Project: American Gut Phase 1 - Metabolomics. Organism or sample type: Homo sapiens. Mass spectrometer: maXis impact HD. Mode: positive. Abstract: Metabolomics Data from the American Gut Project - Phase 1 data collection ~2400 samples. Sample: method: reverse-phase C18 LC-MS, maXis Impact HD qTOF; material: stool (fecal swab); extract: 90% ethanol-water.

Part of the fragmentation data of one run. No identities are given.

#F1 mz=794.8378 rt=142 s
794.8381:100 528.8743:18 652.7974:17 730.8691:13 731.8915:8 411.8399:7 634.7740:6 731.3870:6 485.7907:5 510.7943:5

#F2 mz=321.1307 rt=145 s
319.1364:100 321.1327:20 261.1311:7 319.0817:1

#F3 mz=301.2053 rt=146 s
283.1751:100 133.0863:27 89.0602:24 284.1784:14 177.1120:14 195.1232:3 239.1497:3 285.1799:2 134.0890:2 90.0633:2

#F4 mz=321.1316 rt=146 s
319.1363:100 321.1356:11 261.1305:5 262.1355:2 319.0665:1

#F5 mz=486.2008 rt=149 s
486.2004:100 293.1609:54 134.0721:15 300.1014:11 263.1176:11 422.2045:9 162.0650:9 236.1067:9 247.1524:8 484.2881:8

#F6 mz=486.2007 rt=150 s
486.2044:100 293.1607:59 134.0730:16 170.0604:16 327.1964:15 294.1652:15 133.0844:13 422.2015:12 180.0836:11 391.1736:11

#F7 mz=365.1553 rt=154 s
365.1570:100 363.1620:28 182.0782:6 305.1567:5 277.0951:4 233.0735:3 183.0808:2 189.0411:2 307.1639:1 251.0848:1

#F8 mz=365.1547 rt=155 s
363.1635:100 365.1576:34 305.1575:13 321.1225:2 306.1579:1

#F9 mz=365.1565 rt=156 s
363.1629:100 365.1582:17 305.1566:11 306.1652:1

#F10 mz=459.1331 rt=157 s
415.1447:100 459.1326:81 122.0705:30 123.0794:18 416.1466:15 265.1148:14 387.1528:11 247.1033:10 397.1310:7 235.1062:5

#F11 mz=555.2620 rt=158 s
555.2627:100 393.2114:18 394.2161:6 553.2045:4 231.1153:2 84.0810:2 479.2456:2 213.1329:2 542.1945:2 552.2499:2

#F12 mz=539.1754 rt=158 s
539.1752:100 419.2249:12 537.2704:6 437.2390:4 459.2137:3 537.2347:3 267.0916:3 439.2410:3 229.1239:3 289.1437:3

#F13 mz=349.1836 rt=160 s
349.1838:100 331.1299:24 188.1270:15 205.0935:11 254.0804:11 347.2166:9 332.1331:8 271.1097:6 314.1014:6 330.1361:6

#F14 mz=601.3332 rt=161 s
231.1129:100 371.2280:47 158.0965:40 214.0869:20 232.1164:13 205.0905:8 188.0710:8 168.0815:7 599.2916:7 159.0990:6

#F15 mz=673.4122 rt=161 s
303.1921:100 371.2282:74 144.1021:60 372.2348:14 304.1945:10 133.0864:9 257.1847:6 205.0957:6 89.0599:4 145.1036:4

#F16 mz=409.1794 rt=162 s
407.1889:100 409.1833:47 349.1846:11 350.1833:2 212.0806:2

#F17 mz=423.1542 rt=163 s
423.1548:100 421.1693:67 363.1615:14 251.0808:10 233.0714:9 277.0966:8 381.1225:6 321.1225:5 189.0450:5 207.0541:5

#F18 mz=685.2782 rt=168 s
415.2536:100 133.0857:22 416.2585:16 89.0603:15 271.0308:10 177.1110:9 156.0137:5 273.1234:2 371.2288:2 221.1391:2

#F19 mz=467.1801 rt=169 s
467.1807:100 465.1944:21 233.0705:6 189.0432:6 207.0546:5 277.0960:4 365.1531:4 249.0416:4 163.0283:3 145.0189:3

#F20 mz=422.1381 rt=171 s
422.1369:100 229.0966:88 184.0757:78 183.0920:34 349.1220:30 230.1006:17 156.0809:15 185.0806:9 285.1236:6 185.1091:6

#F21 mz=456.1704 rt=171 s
283.1214:100 456.1716:81 453.2136:56 124.0871:42 123.0786:39 265.1121:30 103.0404:28 454.2158:23 144.0474:19 133.0865:18

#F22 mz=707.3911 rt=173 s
249.1180:100 478.2539:11 250.1198:6 478.7574:5 227.1047:4 251.1145:2 233.0712:2 479.2560:2 277.0962:1 205.0935:1

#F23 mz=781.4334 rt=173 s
224.0927:100 459.2813:48 323.1605:36 324.1906:15 225.0954:12 181.0981:10 178.0880:8 460.2827:7 133.0863:6 177.1119:5

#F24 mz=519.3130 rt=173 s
459.2809:100 133.0866:24 89.0603:22 460.2836:18 177.1129:12 221.1398:6 461.2843:3 265.1642:3 415.2528:3 309.1912:2

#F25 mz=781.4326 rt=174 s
224.0923:100 459.2803:80 323.1604:54 460.2846:23 324.1898:19 225.0972:13 210.0762:13 324.1645:12 181.0966:12 178.0845:8

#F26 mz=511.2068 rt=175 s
511.2064:100 233.0698:10 251.0826:6 189.0454:6 207.0523:5 277.0956:5 321.1233:3 469.1763:3 163.0274:3 409.1826:2

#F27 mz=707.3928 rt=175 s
249.1188:100 547.3318:14 478.2533:11 133.0878:6 478.7555:6 89.0603:5 250.1207:5 277.0963:3 497.2201:3 479.2523:3

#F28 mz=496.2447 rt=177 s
496.2442:100 437.2358:44 438.2415:10 271.1288:3

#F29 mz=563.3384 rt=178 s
503.3063:100 133.0857:33 89.0603:29 504.3106:24 177.1118:13 505.3123:6 459.2797:4 221.1390:3 265.1669:3 415.2515:3

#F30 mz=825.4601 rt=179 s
503.3077:100 133.0864:27 504.3087:26 89.0597:16 177.1131:15 182.0814:9 164.0705:4 505.3113:4 325.1854:3 541.2563:3

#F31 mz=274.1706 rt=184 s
89.0599:100 133.0852:89 177.1129:30 102.0680:26 80.0556:26 155.0997:25 124.0820:17 134.0896:7 111.0749:7 87.0438:5

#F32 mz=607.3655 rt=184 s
547.3328:100 133.0867:30 548.3364:26 89.0601:25 177.1137:12 549.3431:7 221.1371:3 265.1671:3 353.2141:3 293.1445:3

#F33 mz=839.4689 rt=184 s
293.1444:100 566.3077:15 294.1454:8 566.8090:6 271.1322:4 567.3110:2 233.0735:2 295.1412:1 277.0963:1 365.1474:1

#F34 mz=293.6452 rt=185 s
271.1313:100 207.0549:58 277.0949:45 251.0801:44 233.0699:43 249.1164:34 145.0180:32 163.0282:31 161.0653:23 240.1126:21

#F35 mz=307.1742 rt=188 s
89.0600:100 133.0853:67 166.0891:47 164.0701:38 144.0780:33 177.1133:26 182.0852:23 194.1423:19 188.1042:18 90.0628:13

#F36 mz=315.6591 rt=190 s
315.6582:100 293.1431:23 207.0541:18 277.0962:17 233.0685:16 251.0820:15 145.0178:10 271.1302:9 89.0592:8 218.0980:8

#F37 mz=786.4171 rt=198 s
786.4187:100 782.4673:7 783.4749:3 133.0851:1

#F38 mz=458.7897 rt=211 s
89.0603:100 133.0867:89 177.1123:67 221.1400:31 155.0997:24 166.0910:23 199.1257:22 243.1518:15 265.1661:14 188.1056:12

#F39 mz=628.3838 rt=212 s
622.3488:100 619.8708:60 133.0866:49 622.8511:44 89.0602:41 620.3746:38 611.3586:34 611.8621:27 437.2369:21 623.3550:20

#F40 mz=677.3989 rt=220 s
133.0863:100 89.0603:86 177.1122:50 666.3771:24 239.1491:17 674.8755:15 674.3571:14 327.2010:14 675.3862:13 87.0446:13

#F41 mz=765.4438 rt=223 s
762.9371:100 754.4272:66 763.4380:66 754.9313:47 133.0864:44 762.4105:42 763.9437:39 89.0603:38 755.4296:23 177.1128:21

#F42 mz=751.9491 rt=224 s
133.0868:100 89.0602:75 751.9488:60 177.1122:38 743.4350:25 87.0432:17 743.9377:16 221.1396:16 393.2101:14 481.2602:13

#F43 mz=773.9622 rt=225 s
133.0864:100 89.0602:91 773.9630:75 177.1113:48 765.4467:31 765.9514:22 393.2114:15 481.2632:14 87.0440:14 766.4489:14

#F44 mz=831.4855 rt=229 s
89.0604:100 133.0863:93 828.9747:86 829.4830:84 177.1121:52 829.9734:41 820.4643:39 828.4474:31 569.3108:20 820.9722:19

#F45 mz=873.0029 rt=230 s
873.0026:100 870.5300:56 133.0863:51 871.0326:48 89.0603:35 864.9973:28 862.0139:26 862.5156:24 864.4930:22 177.1126:22

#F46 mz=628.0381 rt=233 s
89.0602:100 133.0864:85 177.1128:39 87.0447:17 613.3430:15 221.1390:13 437.2343:13 569.3125:12 131.0704:11 481.2631:11

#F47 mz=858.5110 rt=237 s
133.0866:100 89.0596:89 177.1123:55 437.2390:38 481.2614:29 87.0450:28 525.2860:27 327.2011:25 371.2278:25 393.2117:24

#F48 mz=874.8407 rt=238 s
133.0860:100 89.0605:80 481.2632:59 569.3190:42 525.2837:41 393.2107:36 177.1114:33 437.2314:33 349.1839:32 613.3412:28

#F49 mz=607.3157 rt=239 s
317.1499:100 318.1522:27 358.1763:26 607.3196:25 301.1566:21 359.1856:19 315.1334:15 482.2327:11 180.1019:8 319.1608:7

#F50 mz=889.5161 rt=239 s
133.0857:100 177.1113:59 89.0612:55 437.2376:42 525.2885:39 569.3192:30 613.3379:29 887.8588:25 481.2653:21 657.3690:19

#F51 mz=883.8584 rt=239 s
133.0870:100 89.0599:84 177.1122:57 87.0448:32 481.2613:28 525.2881:24 415.2533:23 327.2007:23 459.2773:19 569.3171:19

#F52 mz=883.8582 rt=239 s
133.0859:100 89.0605:97 177.1117:62 327.2023:30 371.2258:29 525.2886:24 415.2519:24 459.2749:22 87.0447:19 481.2587:18

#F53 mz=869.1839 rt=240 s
133.0867:100 177.1134:56 89.0586:40 459.2794:25 415.2536:23 221.1380:22 283.1772:20 613.3412:16 525.2929:13 569.3156:13

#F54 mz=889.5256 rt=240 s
133.0845:100 89.0596:69 177.1102:35 371.2270:34 613.3386:34 388.2534:28 393.2073:26 525.2881:25 887.8533:25 437.2357:25

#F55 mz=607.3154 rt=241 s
317.1495:100 607.3165:56 180.1033:56 358.1768:41 303.1686:41 301.1532:30 359.1806:19 315.1347:18 482.2344:18 318.1522:17

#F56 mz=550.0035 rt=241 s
133.0875:100 89.0606:84 177.1124:47 87.0444:31 124.0799:29 155.0994:27 102.0676:27 265.1634:19 221.1397:18 146.0972:15

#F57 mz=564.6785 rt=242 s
89.0592:100 133.0865:92 177.1124:61 146.0939:23 124.0809:21 155.1019:18 87.0453:18 221.1369:15 80.0540:14 199.1199:13

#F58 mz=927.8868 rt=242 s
133.0865:100 89.0605:76 393.2109:44 177.1152:42 221.1395:26 459.2903:25 481.2668:23 327.2127:20 702.3865:18 503.3083:17

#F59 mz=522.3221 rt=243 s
522.3217:100 520.3149:5 393.2139:4 87.0445:4 107.0516:4 506.2005:3 520.2632:3 407.1866:3 406.2382:3 89.0607:3

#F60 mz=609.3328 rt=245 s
180.1024:100 303.1698:91 609.3389:63 358.1769:35 607.3134:32 606.3317:30 89.0595:25 133.0854:24 359.1836:21 304.1744:18
